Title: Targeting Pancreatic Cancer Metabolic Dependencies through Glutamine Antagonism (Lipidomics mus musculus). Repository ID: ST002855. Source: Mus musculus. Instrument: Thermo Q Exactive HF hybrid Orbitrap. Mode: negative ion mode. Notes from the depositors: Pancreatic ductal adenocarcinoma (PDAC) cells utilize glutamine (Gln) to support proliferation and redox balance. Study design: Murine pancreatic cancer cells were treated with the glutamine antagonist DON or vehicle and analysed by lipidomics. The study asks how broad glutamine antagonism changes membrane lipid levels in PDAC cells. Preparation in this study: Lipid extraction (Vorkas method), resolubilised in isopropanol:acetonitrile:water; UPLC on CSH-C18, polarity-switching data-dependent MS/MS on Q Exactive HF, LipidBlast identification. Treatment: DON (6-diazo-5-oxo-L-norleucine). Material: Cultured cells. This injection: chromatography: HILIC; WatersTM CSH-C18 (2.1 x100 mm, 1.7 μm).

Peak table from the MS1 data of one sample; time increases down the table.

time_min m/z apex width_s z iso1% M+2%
13.50 763.569 3.9e5 7 1 32 8
13.50 774.566 2.6e5 11 1 54 -
13.50 858.584 2.2e5 8 1 64 18
13.50 844.568 1.6e5 7 1 41 10
13.50 752.537 1.2e5 7 1 52 -
13.50 779.556 1.1e5 19 1 43 12
13.50 913.580 8.4e4 6 1 41 -
13.53 788.545 5.4e6 6 1 49 14
13.53 810.527 6.4e5 6 1 45 13
13.53 814.560 2.0e5 8 1 51 -
13.53 892.530 1.6e5 7 1 54 -
13.53 846.504 8.4e4 7 1 44 -
13.53 873.522 8.1e4 7 1 57 -
13.55 826.597 1.9e6 6 1 52 14
13.55 748.529 1.8e6 6 1 51 14
13.55 812.581 2.6e5 6 1 47 9
13.55 764.524 1.9e5 6 1 44 -
13.55 407.140 1.6e5 103 - - -
13.55 908.600 1.6e5 6 1 59 -
13.55 830.532 1.5e5 6 1 56 -
13.55 894.584 8.2e4 4 - - -
13.58 800.581 1.2e5 9 1 41 -
13.58 829.572 8.1e4 11 1 39 -
13.58 408.142 7.9e4 349 - - -
13.58 802.556 7.2e4 11 1 43 -
13.63 852.612 1.9e6 5 1 54 15
13.63 774.544 1.0e6 5 - - -
13.63 775.549 9.4e5 7 1 34 -
13.63 838.597 2.7e5 5 1 47 17
13.63 934.616 1.7e5 5 1 52 16
13.63 709.552 1.2e5 5 - - -
13.63 855.587 9.5e4 7 1 47 -
13.63 828.568 8.4e4 5 - - -
13.63 856.547 8.2e4 5 - - -
13.63 857.551 8.2e4 7 1 33 -
13.63 920.600 8.0e4 5 1 60 -
13.67 672.497 7.7e5 5 1 39 -
13.67 878.628 3.9e5 5 1 46 15
13.67 740.524 1.9e5 7 1 41 12
13.67 702.508 8.0e4 15 1 46 -
13.70 722.513 3.7e6 5 1 47 11
13.70 804.516 3.4e5 5 1 50 14
13.70 409.140 2.2e5 349 - - -
13.70 892.608 2.0e5 4 1 60 -
13.70 807.491 1.0e5 5 - - -
13.70 780.472 7.7e4 5 - - -
13.72 842.592 2.1e5 11 1 53 15
13.72 764.581 1.2e5 7 1 44 -
13.72 752.522 1.2e5 4 - - -
13.72 659.502 1.2e5 9 1 37 -
13.72 766.539 8.4e4 7 1 38 -
13.74 748.529 1.5e6 8 1 45 12
13.74 802.597 1.2e6 8 1 50 14
13.74 889.581 8.0e5 5 1 53 16
13.74 873.586 1.8e5 4 - - -
13.74 788.581 1.7e5 14 - - -
13.74 830.532 1.5e5 7 1 46 -
13.74 884.600 1.1e5 7 1 59 18
13.74 971.584 6.9e4 7 1 45 -
13.76 728.524 1.8e5 5 1 34 10
13.78 789.613 5.2e5 5 1 45 11
13.78 868.608 2.1e5 8 - - -
13.78 774.545 1.6e5 8 - - -
13.81 792.576 1.7e6 5 1 46 12
13.81 778.560 2.3e5 5 - - -
13.81 829.616 1.7e5 7 - - -
13.81 874.583 1.4e5 9 1 47 -
13.81 814.597 9.9e4 7 1 65 19
13.81 860.563 8.8e4 5 - - -
13.81 768.532 6.7e4 5 - - -
13.83 674.513 1.0e6 7 1 43 11
13.83 826.596 1.3e5 7 1 53 -
13.83 756.516 1.2e5 4 1 43 -
13.85 724.529 4.4e6 6 1 46 11
13.85 806.532 3.9e5 6 - - -
13.85 915.597 1.2e5 4 1 41 12
13.88 750.544 3.8e6 7 1 46 12
13.88 804.576 1.6e6 7 1 48 13
13.88 900.595 1.0e6 7 1 47 15
13.88 700.529 7.0e5 7 1 51 10
13.88 886.579 3.5e5 7 1 48 18
13.88 698.513 2.5e5 7 1 46 -
13.88 832.547 2.4e5 7 - - -
13.88 776.581 2.2e5 8 1 46 -
13.88 849.586 1.4e5 8 1 64 -
13.88 982.598 1.2e5 7 1 53 -
13.88 405.140 1.1e5 91 - - -
13.88 597.473 1.0e5 7 1 42 -
13.88 968.582 9.3e4 7 1 52 -
13.88 876.551 9.1e4 7 1 50 30
13.88 976.581 7.4e4 7 1 42 -
13.88 1014.810 6.8e4 7 1 79 -
13.91 818.592 1.5e7 8 1 49 14
13.91 505.375 1.8e6 18 1 30 5
13.91 776.560 6.4e5 7 1 52 -
13.91 463.328 6.0e5 28 1 29 9
13.91 794.547 3.9e5 8 1 46 25
13.91 821.566 3.9e5 10 1 48 16
13.91 764.581 3.4e5 7 1 44 -
13.91 449.312 2.1e5 43 1 36 5
13.91 744.555 2.0e5 7 1 49 -
13.91 1261.814 1.3e5 5 1 68 -
13.91 815.629 9.7e4 5 - - -
13.91 841.644 9.4e4 5 1 67 -
13.91 852.612 9.1e4 8 1 59 -
13.91 615.539 8.6e4 53 1 35 -
13.91 819.010 8.2e4 6 1 46 -
13.91 903.570 7.9e4 11 1 51 -
13.94 491.359 6.2e5 45 1 33 8
13.94 377.273 2.9e5 346 1 23 7
13.94 445.353 1.2e5 17 - - -
13.94 740.524 1.1e5 8 1 39 -
13.94 393.374 1.0e5 6 - - -
13.94 368.241 8.0e4 45 - - -
13.94 802.562 7.6e4 7 1 53 -
13.94 468.315 7.5e4 21 1 23 -
13.94 840.576 7.1e4 10 - - -
13.97 844.607 1.2e7 6 1 52 15
13.97 830.592 1.3e6 8 1 50 12
13.97 868.607 9.7e5 6 1 55 -
13.97 926.611 8.2e5 8 1 56 14
13.97 828.613 6.0e5 8 1 58 14
13.97 894.623 3.4e5 4 1 50 -
13.97 847.582 3.3e5 8 1 45 -
13.97 820.564 3.1e5 8 - - -
13.97 912.595 2.9e5 8 1 51 16
13.97 770.571 1.2e5 6 1 49 -
13.97 419.320 1.1e5 45 1 24 -
13.97 623.489 9.0e4 10 1 37 -
13.97 1008.614 8.9e4 8 1 60 25
13.97 587.508 8.7e4 39 - - -
13.97 929.586 8.3e4 8 1 40 -
13.97 902.567 7.9e4 8 - - -
13.97 440.283 6.8e4 23 1 22 -
13.99 367.358 1.7e6 6 1 30 -
13.99 790.597 8.3e5 8 1 48 12
13.99 852.633 4.0e5 6 1 53 90
13.99 748.529 3.3e5 6 1 45 -
13.99 736.529 9.1e4 6 - - -
13.99 994.598 8.3e4 8 1 58 -
14.01 599.500 5.3e6 6 1 38 8
14.01 596.526 5.1e6 6 1 39 8
14.01 572.481 3.3e6 6 1 37 28
14.01 582.510 2.1e6 6 1 39 -
14.01 536.504 9.7e5 6 1 34 -
14.01 774.565 3.3e5 6 1 57 -
14.01 620.537 3.0e5 6 1 38 -
14.01 628.516 2.2e5 6 - - -
14.01 696.487 1.7e5 5 - - -
14.01 766.538 1.7e5 8 - - -
14.01 792.745 1.0e5 6 1 77 -
14.01 820.777 1.0e5 6 - - -
14.05 816.613 2.5e5 6 1 58 -
14.05 698.513 1.6e5 6 - - -
14.05 806.592 1.2e5 7 1 44 -
14.05 878.649 1.1e5 8 1 58 18
14.05 568.495 1.1e5 6 - - -
14.05 701.513 9.5e4 10 - - -
14.05 840.613 8.7e4 7 1 55 -
14.07 876.611 8.0e4 7 - - -
14.09 826.597 1.3e5 5 1 50 -
14.11 716.524 1.9e6 5 1 46 10
14.11 798.527 2.1e5 5 1 47 -
14.11 686.513 1.8e5 5 1 44 -
14.11 791.629 1.0e5 5 - - -
14.11 738.546 9.0e4 7 - - -
14.13 736.529 2.0e5 6 1 45 -
14.13 625.516 1.2e5 6 1 35 -
14.13 891.597 7.3e4 10 1 61 -
14.15 766.539 4.4e6 6 1 48 13
14.15 848.542 4.2e5 6 1 50 -
14.15 750.544 2.4e5 7 1 45 -
14.15 365.267 2.0e5 72 - - -
14.15 851.517 1.3e5 6 - - -
14.15 508.349 9.6e4 67 - - -
14.15 824.498 9.0e4 6 - - -
14.15 930.546 7.9e4 4 - - -
14.18 742.539 3.9e6 7 1 47 12
14.18 824.543 4.1e5 6 1 45 12
14.18 792.555 2.4e5 6 1 56 15
14.18 827.517 1.3e5 6 1 42 -
14.18 800.498 9.4e4 6 1 74 -
14.18 810.527 7.6e4 6 1 45 -
14.18 906.546 6.8e4 7 1 50 -
14.20 776.581 5.6e5 6 1 45 -
14.20 726.545 3.0e5 7 1 46 11
14.20 878.628 1.7e5 6 1 56 -
14.25 598.517 6.0e5 7 1 38 7
14.25 595.542 3.0e5 7 1 40 7
14.25 688.529 2.1e5 5 1 41 -
14.25 571.497 1.8e5 7 1 28 22
14.25 880.644 1.7e5 5 1 48 18
14.27 802.597 2.6e6 5 1 51 -
14.27 854.628 3.8e5 8 1 55 16
14.27 788.581 3.4e5 5 1 48 -
14.27 884.600 2.4e5 5 1 57 -
14.27 805.571 1.5e5 5 1 33 -
14.27 842.592 1.5e5 9 1 55 -
14.27 581.526 1.4e5 7 1 33 -
14.27 870.586 1.1e5 5 1 51 -
